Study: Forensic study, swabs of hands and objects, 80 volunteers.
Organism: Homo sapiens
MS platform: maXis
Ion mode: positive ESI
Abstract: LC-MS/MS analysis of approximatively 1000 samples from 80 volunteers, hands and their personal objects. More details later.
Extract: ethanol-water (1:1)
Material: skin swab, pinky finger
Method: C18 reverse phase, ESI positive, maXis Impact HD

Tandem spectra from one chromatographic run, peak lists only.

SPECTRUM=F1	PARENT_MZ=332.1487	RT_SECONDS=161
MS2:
89.0586 <44>,
106.0330 <41>,
145.0479 <50>,
149.0536 <100>,
149.0822 <55>,
150.0612 <53>,
173.0045 <60>,
184.1686 <43>,
205.1025 <50>,
245.0596 <50>,
249.1500 <43>,
264.0609 <43>,
303.1456 <38>,
330.1906 <44>
END

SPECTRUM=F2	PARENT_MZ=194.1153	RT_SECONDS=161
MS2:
107.0466 <44>,
107.0878 <53>,
135.9723 <18>,
136.0720 <40>,
151.0876 <44>,
153.0856 <50>,
159.0254 <37>,
166.9891 <56>,
172.9522 <46>,
176.9673 <41>,
177.1048 <100>
END

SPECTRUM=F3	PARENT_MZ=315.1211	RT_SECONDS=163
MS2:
105.0337 <32>,
119.9905 <41>,
149.0601 <100>,
150.0726 <38>,
183.0908 <28>,
187.0961 <35>,
209.9474 <22>,
218.0253 <26>,
229.0330 <30>,
255.1216 <27>,
256.2660 <28>,
274.0475 <38>,
283.2724 <24>,
296.1939 <25>
END

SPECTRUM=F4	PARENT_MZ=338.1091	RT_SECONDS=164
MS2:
115.0793 <37>,
121.1015 <29>,
153.1174 <37>,
187.0309 <29>,
233.1398 <37>,
267.9902 <36>,
274.0575 <52>,
277.1829 <34>,
291.2269 <45>,
294.2301 <28>,
295.1823 <28>,
313.3078 <25>,
317.2115 <37>,
338.1111 <100>
END

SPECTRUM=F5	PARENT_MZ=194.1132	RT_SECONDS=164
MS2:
89.0566 <76>,
107.0856 <78>,
114.0452 <95>,
135.0419 <78>,
151.0874 <60>,
154.9628 <69>,
157.0186 <78>,
161.0824 <90>,
166.0474 <31>,
166.9940 <88>,
170.9593 <90>,
171.9678 <79>,
172.9756 <67>,
178.1246 <100>
END

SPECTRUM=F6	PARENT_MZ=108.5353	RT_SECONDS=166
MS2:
87.0005 <79>,
88.0222 <100>,
89.1203 <46>
END

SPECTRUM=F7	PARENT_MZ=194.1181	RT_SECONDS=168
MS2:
97.9875 <29>,
118.9390 <14>,
125.0556 <26>,
135.0448 <86>,
154.9629 <22>,
164.0377 <48>,
167.0660 <45>,
171.0256 <17>,
171.0438 <53>,
176.0349 <35>,
182.8087 <13>,
183.0372 <12>,
194.1178 <100>
END

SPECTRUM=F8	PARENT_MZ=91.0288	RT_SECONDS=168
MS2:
79.0126 <55>,
88.0231 <100>,
88.5228 <44>
END

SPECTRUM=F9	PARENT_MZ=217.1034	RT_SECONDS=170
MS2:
85.0653 <32>,
152.0736 <18>,
155.0791 <31>,
158.9925 <22>,
160.9990 <45>,
165.0702 <26>,
173.0713 <43>,
178.8309 <13>,
179.1048 <32>,
189.1163 <26>,
198.0577 <22>,
212.9827 <21>,
217.1001 <100>
END

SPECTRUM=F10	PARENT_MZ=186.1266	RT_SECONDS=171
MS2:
84.9571 <53>,
97.9932 <56>,
107.0814 <60>,
113.1405 <59>,
115.0771 <49>,
140.9967 <52>,
142.0870 <61>,
145.1122 <77>,
162.0079 <78>,
163.1108 <61>,
164.1215 <71>,
175.0602 <67>,
177.0199 <54>,
181.1285 <100>
END

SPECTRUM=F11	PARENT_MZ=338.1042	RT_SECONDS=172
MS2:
129.0437 <91>,
151.1019 <79>,
167.1069 <68>,
187.0661 <94>,
203.1140 <71>,
236.9308 <69>,
243.0375 <71>,
245.0590 <87>,
271.1624 <85>,
279.0988 <74>,
307.2986 <100>,
316.0828 <91>,
319.2894 <91>,
321.1997 <81>
END

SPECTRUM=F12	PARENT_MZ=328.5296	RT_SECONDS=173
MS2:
102.0669 <34>,
105.0343 <37>,
149.0565 <34>,
156.0976 <45>,
169.0567 <36>,
194.8454 <44>,
202.1063 <100>,
209.1131 <39>,
216.1480 <36>,
255.1091 <34>,
257.1675 <45>,
270.1653 <37>,
309.2465 <44>,
310.2471 <35>
END

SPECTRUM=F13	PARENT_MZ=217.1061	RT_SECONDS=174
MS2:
89.0623 <24>,
98.0013 <17>,
133.0879 <19>,
149.9851 <18>,
155.0694 <18>,
171.9810 <19>,
173.0768 <36>,
174.0755 <24>,
181.0498 <17>,
192.9797 <19>,
204.0561 <21>,
207.0515 <23>,
209.0586 <24>,
217.1085 <100>
END

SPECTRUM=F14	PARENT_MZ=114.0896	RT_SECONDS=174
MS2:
83.0370 <25>,
87.0718 <18>,
114.0910 <100>
END

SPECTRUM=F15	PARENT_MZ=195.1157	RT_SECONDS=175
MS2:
99.1163 <75>,
106.0719 <80>,
109.0716 <100>,
135.0440 <78>,
135.9653 <78>,
136.0644 <82>,
153.0461 <78>,
154.1201 <78>,
154.1384 <71>,
159.0103 <72>,
176.0956 <96>,
177.0862 <68>,
178.1221 <75>,
189.8691 <66>
END

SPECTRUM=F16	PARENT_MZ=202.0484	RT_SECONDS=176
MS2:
84.9591 <56>,
115.0538 <61>,
127.1115 <55>,
144.0038 <46>,
148.0027 <49>,
152.9528 <39>,
160.9917 <40>,
161.0573 <56>,
167.0687 <38>,
180.0535 <44>,
182.9566 <52>,
185.1220 <43>,
189.1003 <55>,
202.0517 <100>
END

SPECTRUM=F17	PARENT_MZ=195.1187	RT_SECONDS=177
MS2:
89.0586 <65>,
95.0814 <67>,
110.0810 <80>,
133.0926 <82>,
135.0423 <86>,
136.0697 <66>,
144.9689 <63>,
149.0227 <78>,
153.0905 <76>,
154.1179 <66>,
155.1066 <82>,
161.1407 <77>,
175.0816 <71>,
185.1384 <100>
END

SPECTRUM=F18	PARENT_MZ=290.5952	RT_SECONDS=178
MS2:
89.0642 <48>,
98.9799 <39>,
99.0390 <50>,
102.0911 <46>,
123.1193 <100>,
143.0938 <48>,
223.8257 <43>,
234.1794 <37>,
248.0687 <39>,
250.1520 <41>,
261.8400 <41>,
270.9667 <57>,
274.1699 <54>,
276.0295 <50>
END

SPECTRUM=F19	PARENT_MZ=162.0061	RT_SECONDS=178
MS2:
84.9628 <43>,
98.9700 <29>,
99.0610 <40>,
117.0734 <42>,
121.9749 <31>,
125.9867 <34>,
127.9062 <31>,
135.1161 <31>,
139.9822 <49>,
143.9964 <100>,
162.0067 <36>
END

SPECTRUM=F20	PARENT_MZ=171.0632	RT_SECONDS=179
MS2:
102.9707 <94>,
130.9684 <100>,
138.0105 <46>,
150.0145 <25>,
153.9822 <86>
END

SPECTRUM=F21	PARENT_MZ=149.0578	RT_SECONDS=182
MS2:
90.9804 <49>,
127.0084 <42>,
131.9278 <54>,
132.0077 <49>,
149.0581 <100>
END

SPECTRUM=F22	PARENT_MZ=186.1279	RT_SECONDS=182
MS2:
84.9596 <42>,
93.0302 <37>,
97.0610 <41>,
113.9584 <43>,
123.0233 <54>,
127.0874 <44>,
143.9988 <37>,
145.0192 <30>,
145.1056 <33>,
153.0512 <31>,
156.0587 <37>,
163.1148 <100>,
164.1142 <29>,
167.1047 <35>
END

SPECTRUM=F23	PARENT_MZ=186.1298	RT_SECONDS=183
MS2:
84.9572 <99>,
103.0593 <87>,
125.9843 <61>,
127.0914 <75>,
129.0077 <61>,
145.1075 <51>,
145.1267 <62>,
146.0357 <56>,
162.0071 <62>,
163.0918 <52>,
163.1163 <100>,
163.9459 <75>,
181.0095 <57>,
181.1253 <82>
END

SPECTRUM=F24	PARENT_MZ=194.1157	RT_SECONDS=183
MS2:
98.0976 <64>,
129.9781 <75>,
133.9353 <66>,
135.0370 <51>,
153.0657 <53>,
154.0535 <60>,
167.0017 <35>,
170.0027 <76>,
170.0442 <54>,
172.1086 <87>,
175.0945 <52>,
176.9856 <52>,
181.0630 <70>,
194.1171 <100>
END

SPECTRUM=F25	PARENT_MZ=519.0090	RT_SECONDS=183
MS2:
163.0385 <58>,
221.0326 <47>,
304.8331 <47>,
307.1037 <54>,
311.0073 <63>,
323.2161 <51>,
341.2443 <56>,
453.9727 <60>,
458.7373 <53>,
462.0857 <49>,
473.3147 <53>,
498.4982 <80>,
507.4962 <100>,
507.9763 <52>
END

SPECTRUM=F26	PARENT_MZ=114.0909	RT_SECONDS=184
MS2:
81.2157 <2>,
83.9706 <10>,
84.3700 <16>,
91.6585 <19>,
106.7177 <20>,
114.0895 <100>
END

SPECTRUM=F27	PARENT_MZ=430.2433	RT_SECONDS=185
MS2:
115.0322 <44>,
123.1122 <47>,
147.0775 <48>,
196.8313 <48>,
216.1251 <61>,
219.0536 <47>,
229.1591 <50>,
256.9503 <47>,
283.1918 <69>,
314.9315 <54>,
368.2338 <56>,
373.2441 <49>,
427.9312 <50>,
430.2419 <100>
END

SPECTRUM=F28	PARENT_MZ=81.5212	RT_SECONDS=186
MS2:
79.0184 <100>,
79.6079 <26>
END

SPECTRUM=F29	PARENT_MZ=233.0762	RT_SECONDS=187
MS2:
100.9913 <44>,
137.0965 <51>,
151.9734 <36>,
160.0322 <39>,
163.0285 <44>,
173.0803 <55>,
187.0311 <45>,
207.0515 <74>,
216.1277 <42>,
217.1063 <71>,
218.1038 <52>,
227.0551 <28>,
227.0851 <42>,
233.0779 <100>
END

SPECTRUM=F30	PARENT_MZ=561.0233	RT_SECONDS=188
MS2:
134.9704 <58>,
232.9314 <58>,
283.1792 <68>,
285.1328 <56>,
339.0449 <63>,
362.9249 <66>,
423.2081 <55>,
424.4604 <53>,
474.8345 <71>,
481.1538 <58>,
519.0035 <100>,
531.5007 <69>,
536.0107 <55>,
558.3343 <56>
END

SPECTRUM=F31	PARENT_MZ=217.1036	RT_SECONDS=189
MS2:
125.9863 <100>,
127.1134 <100>,
176.9351 <93>,
177.0145 <76>,
181.1243 <91>,
207.0510 <87>
END

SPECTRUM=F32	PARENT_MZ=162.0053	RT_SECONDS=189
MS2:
95.0889 <30>,
100.9711 <38>,
101.9804 <50>,
115.9551 <36>,
125.0910 <51>,
125.9774 <14>,
137.0566 <47>,
139.9816 <49>,
140.0258 <100>,
142.0584 <46>,
143.9921 <21>,
151.0554 <15>,
160.1097 <41>
END

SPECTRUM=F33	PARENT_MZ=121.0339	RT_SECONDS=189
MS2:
78.9900 <90>,
88.0202 <54>,
96.9921 <61>,
97.0285 <100>,
102.0266 <18>,
102.9735 <72>,
111.1029 <11>,
112.9798 <77>
END

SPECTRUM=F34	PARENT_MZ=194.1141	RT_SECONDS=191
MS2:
116.9160 <35>,
133.0853 <33>,
135.0509 <36>,
135.9626 <43>,
136.0772 <47>,
138.0077 <15>,
138.0685 <27>,
165.0497 <40>,
173.0354 <43>,
175.0285 <27>,
175.0811 <38>,
176.0978 <40>,
194.1146 <100>
END

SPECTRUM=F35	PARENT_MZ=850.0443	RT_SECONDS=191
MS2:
176.0031 <20>,
237.0534 <19>,
248.9143 <18>,
274.9863 <21>,
289.9595 <18>,
319.9451 <22>,
359.9464 <18>,
412.7587 <20>,
432.9344 <17>,
471.9779 <17>,
808.0073 <100>,
808.9875 <18>,
810.0173 <20>,
850.0458 <45>
END

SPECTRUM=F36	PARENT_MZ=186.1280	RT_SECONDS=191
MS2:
84.9535 <35>,
116.1051 <36>,
125.0569 <40>,
127.0732 <36>,
143.9985 <43>,
145.1075 <57>,
158.9900 <49>,
163.0055 <35>,
163.1131 <60>,
169.1174 <34>,
180.0159 <79>,
181.0870 <52>,
181.1245 <43>,
186.1277 <100>
END

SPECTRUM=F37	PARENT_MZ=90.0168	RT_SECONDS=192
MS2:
79.0165 <60>,
87.9998 <63>,
88.0222 <100>,
88.0352 <17>
END

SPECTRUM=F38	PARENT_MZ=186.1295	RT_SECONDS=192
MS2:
84.9591 <43>,
89.0416 <38>,
97.0472 <26>,
123.1247 <28>,
144.9903 <27>,
145.1037 <51>,
146.1112 <29>,
162.0578 <27>,
163.1133 <100>,
164.1128 <30>,
164.1345 <32>,
166.0578 <33>,
171.0932 <27>,
182.0193 <25>
END

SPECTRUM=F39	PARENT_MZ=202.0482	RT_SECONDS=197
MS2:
95.0909 <84>,
102.9705 <78>,
115.9859 <79>,
136.0161 <64>,
137.1312 <86>,
142.9864 <100>,
149.0878 <85>,
159.9514 <67>,
162.0183 <84>,
177.1150 <81>,
178.1165 <84>,
182.0458 <65>,
184.1790 <77>,
185.1134 <77>
END

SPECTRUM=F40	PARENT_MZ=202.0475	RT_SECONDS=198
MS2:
101.9463 <74>,
113.9687 <75>,
115.9744 <72>,
125.0621 <75>,
155.9765 <55>,
162.0070 <75>,
163.0181 <84>,
173.9861 <71>,
177.9801 <66>,
178.0104 <63>,
179.0436 <62>,
180.1198 <62>,
184.9649 <52>,
187.1286 <100>
END

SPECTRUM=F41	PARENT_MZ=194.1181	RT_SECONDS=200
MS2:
105.0303 <32>,
118.0950 <39>,
133.0879 <40>,
133.1039 <45>,
135.0420 <35>,
136.0748 <45>,
156.0363 <34>,
169.9458 <34>,
170.9710 <38>,
177.0175 <44>,
177.1500 <42>,
178.1513 <32>,
180.1041 <31>,
194.1144 <100>
END

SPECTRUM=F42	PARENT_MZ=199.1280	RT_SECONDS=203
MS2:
100.1082 <13>,
141.0841 <17>,
150.0531 <16>,
156.1411 <18>,
159.0076 <12>,
159.9641 <12>,
164.0605 <12>,
174.0858 <17>,
175.0787 <16>,
181.0843 <13>,
182.2016 <13>,
183.1472 <100>,
191.0046 <14>,
199.1281 <37>
END

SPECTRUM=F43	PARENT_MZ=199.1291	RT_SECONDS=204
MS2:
117.9287 <8>,
123.0739 <10>,
156.1367 <19>,
156.7995 <7>,
175.1577 <7>,
176.9751 <8>,
177.9772 <9>,
181.0844 <7>,
181.9897 <7>,
183.0979 <7>,
183.1486 <21>,
184.1468 <16>,
196.0626 <7>,
199.1295 <100>
END

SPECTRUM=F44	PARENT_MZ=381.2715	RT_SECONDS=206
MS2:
156.1379 <30>,
183.1486 <80>,
184.1559 <33>,
192.8002 <25>,
199.1275 <100>,
200.1305 <31>,
205.1194 <21>,
231.1802 <18>,
241.1571 <20>,
261.0393 <18>,
313.2041 <21>,
321.2322 <18>,
349.1704 <18>,
366.8853 <18>
END

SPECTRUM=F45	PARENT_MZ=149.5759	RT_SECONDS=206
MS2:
105.0262 <77>,
131.0068 <83>,
132.0007 <83>,
133.0167 <60>,
133.0603 <89>,
138.0687 <100>
END

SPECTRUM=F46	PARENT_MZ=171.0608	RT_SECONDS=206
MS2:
88.9497 <30>,
93.0703 <44>,
97.9927 <100>,
101.0372 <42>,
110.0329 <24>,
130.0054 <30>,
132.0034 <58>,
145.0725 <50>,
148.9813 <36>,
152.0762 <25>,
154.9703 <49>,
159.0804 <33>,
171.0626 <98>
END

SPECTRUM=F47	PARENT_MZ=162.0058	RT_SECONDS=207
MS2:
84.9615 <62>,
110.0370 <80>,
125.9933 <61>,
128.0544 <77>,
135.1252 <82>,
138.9883 <62>,
144.0010 <57>,
144.0344 <74>,
145.0813 <59>,
150.0386 <72>,
150.0678 <75>,
156.1306 <50>,
159.0879 <74>,
162.0038 <100>
END

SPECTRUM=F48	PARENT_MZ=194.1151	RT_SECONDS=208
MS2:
101.0931 <28>,
135.0441 <20>,
139.0631 <34>,
151.9805 <31>,
152.9722 <28>,
154.9355 <21>,
159.1329 <25>,
169.9508 <30>,
194.1182 <100>
END

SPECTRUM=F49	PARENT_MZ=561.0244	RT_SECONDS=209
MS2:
224.0573 <56>,
250.9129 <50>,
313.1986 <55>,
326.0096 <59>,
371.1964 <53>,
416.6530 <55>,
445.0585 <62>,
451.4907 <68>,
517.0080 <52>,
518.9851 <50>,
519.9955 <68>,
531.6145 <58>,
533.5275 <69>,
545.9514 <100>
END

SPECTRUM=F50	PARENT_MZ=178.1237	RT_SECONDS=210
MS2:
97.9933 <51>,
99.0450 <31>,
101.0632 <44>,
101.0932 <53>,
104.0080 <59>,
109.1027 <37>,
119.0474 <63>,
123.0761 <58>,
148.0509 <62>,
150.0162 <45>,
161.0950 <56>,
178.1245 <100>
END

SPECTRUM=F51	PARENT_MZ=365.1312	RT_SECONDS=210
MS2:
115.9039 <34>,
117.0926 <35>,
123.1180 <47>,
127.1158 <48>,
144.9807 <46>,
170.9605 <39>,
257.1866 <40>,
262.9666 <37>,
276.1149 <38>,
285.9219 <34>,
319.1867 <38>,
336.2064 <47>,
348.2497 <34>,
365.1349 <100>
END

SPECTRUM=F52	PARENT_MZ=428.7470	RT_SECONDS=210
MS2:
123.1215 <86>,
184.1333 <74>,
193.1122 <76>,
241.0274 <93>,
243.1478 <84>,
258.1765 <79>,
279.0792 <79>,
328.2353 <79>,
328.6784 <77>,
373.1909 <100>,
402.2214 <77>,
406.2181 <79>,
426.7565 <86>,
428.7512 <94>
END

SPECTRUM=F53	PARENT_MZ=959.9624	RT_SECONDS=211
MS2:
235.9742 <70>,
323.0945 <79>,
337.1620 <69>,
351.9132 <76>,
424.6646 <90>,
429.0098 <71>,
440.0654 <76>,
511.2028 <76>,
578.3699 <86>,
597.3351 <77>,
614.6037 <100>,
820.0529 <86>,
913.1291 <94>,
957.9978 <93>
END

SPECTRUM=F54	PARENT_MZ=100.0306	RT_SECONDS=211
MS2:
79.0165 <56>,
88.5246 <59>,
90.5258 <56>,
97.0274 <100>,
100.0286 <48>
END

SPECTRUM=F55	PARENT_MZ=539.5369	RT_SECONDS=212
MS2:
149.0102 <58>,
225.9209 <60>,
282.9379 <61>,
292.9084 <56>,
339.9710 <64>,
379.1474 <57>,
395.4760 <80>,
442.4956 <82>,
497.1249 <63>,
498.4979 <61>,
507.4974 <73>,
507.9993 <73>,
509.9879 <100>,
517.0079 <88>
END

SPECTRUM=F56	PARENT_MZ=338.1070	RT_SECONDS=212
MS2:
143.0958 <86>,
204.0529 <77>,
209.2509 <66>,
213.0262 <76>,
219.1539 <100>,
220.0228 <80>,
243.8966 <61>,
257.1290 <56>,
293.2045 <59>,
302.9720 <72>,
313.2091 <77>,
317.1582 <56>,
317.2220 <56>,
319.2752 <63>
END

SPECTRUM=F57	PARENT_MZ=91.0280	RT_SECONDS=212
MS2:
79.0194 <100>,
79.0377 <40>,
86.6419 <7>,
88.0242 <27>,
88.5302 <33>
END

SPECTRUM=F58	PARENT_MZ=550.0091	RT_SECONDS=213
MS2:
195.0256 <58>,
215.9082 <54>,
295.1889 <51>,
311.1964 <61>,
340.2276 <50>,
397.8595 <55>,
410.0530 <50>,
451.4769 <59>,
471.3185 <84>,
498.4954 <56>,
519.5255 <52>,
526.9792 <100>,
527.4745 <62>,
531.6098 <62>
END

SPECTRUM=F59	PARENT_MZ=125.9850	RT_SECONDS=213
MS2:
75.0270 <32>,
84.9614 <100>,
85.0433 <11>,
124.0505 <38>
END

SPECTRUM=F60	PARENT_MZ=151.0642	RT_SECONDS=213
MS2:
89.0621 <80>,
104.0079 <58>,
110.0390 <70>,
131.9999 <100>,
132.0189 <18>,
137.0564 <79>,
140.0682 <73>,
145.0691 <60>,
151.0677 <73>
END

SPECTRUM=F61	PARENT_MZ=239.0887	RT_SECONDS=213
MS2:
89.0603 <68>,
110.1099 <100>,
123.0826 <87>,
138.9857 <17>,
155.1756 <25>,
177.1071 <67>,
182.0191 <100>,
182.0834 <86>,
197.0100 <79>,
198.9932 <73>,
203.1509 <98>,
204.0671 <95>,
233.0699 <92>,
235.9649 <44>
END

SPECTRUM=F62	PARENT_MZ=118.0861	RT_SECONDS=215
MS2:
107.5158 <14>,
108.0152 <13>,
118.0836 <100>
END

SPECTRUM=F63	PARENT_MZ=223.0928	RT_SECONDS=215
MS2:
97.1038 <63>,
121.1057 <90>,
131.1181 <9>,
140.1458 <66>,
141.9518 <70>,
165.0497 <86>,
198.9762 <43>,
200.9862 <80>,
205.0422 <86>,
205.1959 <74>,
215.9285 <50>,
219.1537 <27>,
223.0942 <100>
END

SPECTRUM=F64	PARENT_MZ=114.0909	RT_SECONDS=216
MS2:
102.0246 <18>,
114.0907 <100>
END

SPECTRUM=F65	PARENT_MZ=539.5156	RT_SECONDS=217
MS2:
132.1125 <44>,
396.0058 <47>,
442.4811 <55>,
451.9457 <50>,
491.9261 <42>,
492.4774 <47>,
498.4877 <88>,
499.0018 <37>,
507.4945 <100>,
507.5593 <44>,
510.0046 <71>,
516.4760 <37>,
519.0049 <42>,
520.3716 <40>
END

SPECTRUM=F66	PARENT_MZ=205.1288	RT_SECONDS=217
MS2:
100.9232 <33>,
112.9925 <24>,
127.0798 <37>,
141.0816 <25>,
150.9724 <20>,
152.9697 <27>,
172.8342 <19>,
178.1205 <67>,
186.9981 <35>,
188.1443 <29>,
205.1297 <100>
END

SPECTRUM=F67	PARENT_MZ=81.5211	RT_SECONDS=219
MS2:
79.0148 <100>,
81.5224 <47>
END

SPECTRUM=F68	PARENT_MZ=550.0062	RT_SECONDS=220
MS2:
179.0173 <44>,
331.7635 <43>,
362.9285 <46>,
430.2875 <44>,
471.5047 <47>,
473.0383 <44>,
495.1861 <47>,
496.4786 <47>,
518.9899 <47>,
519.5095 <100>,
526.9862 <43>,
531.5068 <56>,
540.5441 <46>,
541.5244 <44>
END

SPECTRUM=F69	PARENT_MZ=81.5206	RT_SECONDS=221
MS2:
79.0159 <100>,
79.5795 <9>,
79.8848 <17>
END

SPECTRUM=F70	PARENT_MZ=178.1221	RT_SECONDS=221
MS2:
90.0782 <92>,
90.0914 <37>,
119.0713 <100>,
140.9496 <68>,
141.0063 <82>,
144.9951 <74>,
158.9601 <56>,
160.1075 <94>,
167.0583 <16>,
172.9913 <68>
END

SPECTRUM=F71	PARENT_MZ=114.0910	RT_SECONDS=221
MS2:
114.0623 <19>,
114.0934 <100>
END

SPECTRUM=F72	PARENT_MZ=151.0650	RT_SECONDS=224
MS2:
95.9750 <28>,
106.0267 <63>,
109.0757 <80>,
116.9635 <73>,
119.0495 <73>,
119.0864 <85>,
120.9374 <49>,
122.0176 <100>,
128.0206 <41>,
132.0018 <68>,
133.0144 <93>,
134.0090 <82>
END

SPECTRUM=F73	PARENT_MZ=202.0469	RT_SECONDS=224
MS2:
97.9874 <58>,
102.9645 <56>,
120.9812 <46>,
143.9889 <42>,
152.0541 <68>,
159.9641 <39>,
162.0058 <100>,
164.1114 <39>,
177.9787 <52>,
179.0624 <85>,
180.0201 <57>,
181.9816 <55>,
189.1164 <55>,
202.0502 <46>
END

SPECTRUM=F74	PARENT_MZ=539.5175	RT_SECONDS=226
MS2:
236.0692 <37>,
321.9368 <41>,
338.0536 <54>,
386.4777 <39>,
479.1413 <38>,
483.5112 <39>,
498.4831 <57>,
499.0068 <43>,
499.9842 <37>,
500.4777 <38>,
507.4828 <100>,
508.0082 <87>,
516.5175 <41>,
519.0062 <40>
END

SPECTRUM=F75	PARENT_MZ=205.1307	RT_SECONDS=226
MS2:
97.0316 <62>,
129.0575 <41>,
140.9993 <36>,
141.0938 <44>,
158.0692 <52>,
178.1129 <80>,
188.1365 <39>,
195.0454 <53>,
200.0240 <65>,
205.1321 <100>
END

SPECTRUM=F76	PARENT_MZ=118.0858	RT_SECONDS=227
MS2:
83.4324 <2>,
88.4256 <17>,
89.0679 <22>,
91.0582 <25>,
111.7915 <20>,
118.0838 <100>
END

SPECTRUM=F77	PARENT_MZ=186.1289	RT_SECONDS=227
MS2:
84.9634 <14>,
85.0525 <17>,
93.0355 <15>,
127.0892 <20>,
128.0893 <12>,
137.9239 <15>,
145.1038 <23>,
146.1078 <13>,
163.1139 <100>,
164.1132 <43>,
176.0586 <13>,
181.1228 <55>,
184.1522 <13>,
186.1322 <34>
END

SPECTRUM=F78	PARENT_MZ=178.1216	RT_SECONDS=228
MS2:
93.9757 <38>,
105.0343 <35>,
111.0444 <33>,
117.9330 <41>,
119.0487 <48>,
134.0159 <29>,
136.0742 <24>,
148.1235 <39>,
159.9716 <58>,
178.1256 <100>
END

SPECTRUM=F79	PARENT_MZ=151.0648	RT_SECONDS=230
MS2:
133.9653 <100>,
134.9773 <100>,
139.9720 <28>
END

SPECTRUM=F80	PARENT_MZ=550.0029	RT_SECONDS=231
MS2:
133.9728 <56>,
141.9969 <52>,
179.0117 <65>,
338.0786 <52>,
367.0106 <52>,
406.9713 <63>,
447.1326 <52>,
510.0158 <54>,
511.0857 <57>,
519.4864 <56>,
526.9979 <60>,
527.0142 <72>,
528.0017 <100>,
531.4849 <52>
END

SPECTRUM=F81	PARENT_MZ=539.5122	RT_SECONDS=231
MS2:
101.0471 <27>,
136.8822 <28>,
257.0008 <28>,
277.9212 <28>,
365.1469 <29>,
395.9901 <28>,
451.9796 <29>,
498.4899 <100>,
507.4991 <94>,
507.9820 <51>,
510.0019 <28>,
516.5018 <36>,
518.9988 <56>,
519.4976 <29>
END

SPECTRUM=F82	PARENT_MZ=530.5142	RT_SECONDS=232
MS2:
138.1293 <45>,
140.1387 <45>,
168.9699 <63>,
231.0590 <48>,
268.9214 <48>,
307.0128 <53>,
339.2162 <51>,
355.8919 <58>,
389.0700 <52>,
452.9900 <56>,
473.1239 <64>,
519.0037 <48>,
519.5116 <100>,
528.5065 <56>
END

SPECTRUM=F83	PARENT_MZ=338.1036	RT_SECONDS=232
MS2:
123.1156 <59>,
137.0706 <58>,
151.1000 <55>,
177.1997 <59>,
238.2115 <100>,
250.0727 <54>,
251.1616 <53>,
293.0954 <50>,
297.2964 <46>,
301.9761 <51>,
319.2644 <70>,
320.2740 <50>,
321.1070 <57>,
338.1082 <98>
END

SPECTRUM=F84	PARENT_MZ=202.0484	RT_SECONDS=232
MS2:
103.0754 <33>,
109.0777 <24>,
110.9060 <27>,
134.1331 <34>,
145.0834 <39>,
155.0694 <32>,
161.1301 <31>,
162.9989 <32>,
178.9930 <29>,
180.0851 <24>,
183.1067 <32>,
197.1187 <39>,
200.0995 <42>,
202.0452 <100>
END

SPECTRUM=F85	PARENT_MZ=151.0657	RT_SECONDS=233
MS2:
105.0711 <57>,
108.9866 <59>,
109.0219 <67>,
115.9940 <64>,
118.0066 <95>,
119.0410 <53>,
132.0000 <91>,
133.0880 <59>,
133.9677 <62>,
137.0516 <100>,
140.1438 <12>,
146.0287 <76>
END

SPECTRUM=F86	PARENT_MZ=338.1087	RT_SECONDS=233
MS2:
137.0989 <51>,
189.8993 <40>,
194.1359 <53>,
202.1043 <53>,
241.8772 <41>,
261.0428 <41>,
262.9541 <43>,
275.0856 <48>,
276.1780 <46>,
277.1402 <37>,
280.2398 <44>,
293.1914 <47>,
320.2855 <51>,
338.1129 <100>
END

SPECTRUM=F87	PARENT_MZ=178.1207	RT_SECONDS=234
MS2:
119.0497 <57>,
120.0560 <57>,
132.0100 <51>,
143.9988 <39>,
147.0683 <15>,
149.0105 <36>,
150.0144 <100>,
162.0048 <31>,
178.1226 <78>
END

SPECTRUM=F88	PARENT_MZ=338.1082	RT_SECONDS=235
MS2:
93.0071 <80>,
102.0910 <54>,
152.0984 <65>,
197.0438 <57>,
214.0694 <57>,
229.8825 <91>,
231.2076 <68>,
236.8333 <88>,
267.0573 <61>,
305.6879 <86>,
313.0935 <65>,
319.2616 <85>,
320.1858 <58>,
338.1072 <100>
END

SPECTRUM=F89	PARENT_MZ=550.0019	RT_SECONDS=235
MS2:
133.9631 <47>,
203.0606 <54>,
227.9246 <54>,
241.0153 <47>,
334.1577 <54>,
339.9679 <52>,
395.4767 <57>,
461.0442 <50>,
492.1035 <50>,
519.0040 <100>,
519.5015 <54>,
527.4845 <50>,
529.0471 <48>,
533.5145 <48>
END

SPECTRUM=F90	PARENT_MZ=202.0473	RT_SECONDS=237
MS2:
119.0863 <21>,
139.0748 <29>,
143.9937 <47>,
159.0100 <13>,
162.0073 <31>,
177.9892 <31>,
180.0185 <46>,
182.9670 <29>,
184.9650 <9>,
196.9793 <16>,
202.0509 <100>
END

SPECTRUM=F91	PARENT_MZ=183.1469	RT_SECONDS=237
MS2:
85.0653 <33>,
85.0983 <33>,
97.9694 <61>,
117.9912 <30>,
137.0521 <40>,
141.9582 <46>,
156.1382 <87>,
159.9664 <76>,
160.0646 <37>,
162.0108 <59>,
165.0872 <30>,
165.1290 <29>,
177.1152 <32>,
183.1472 <100>
END
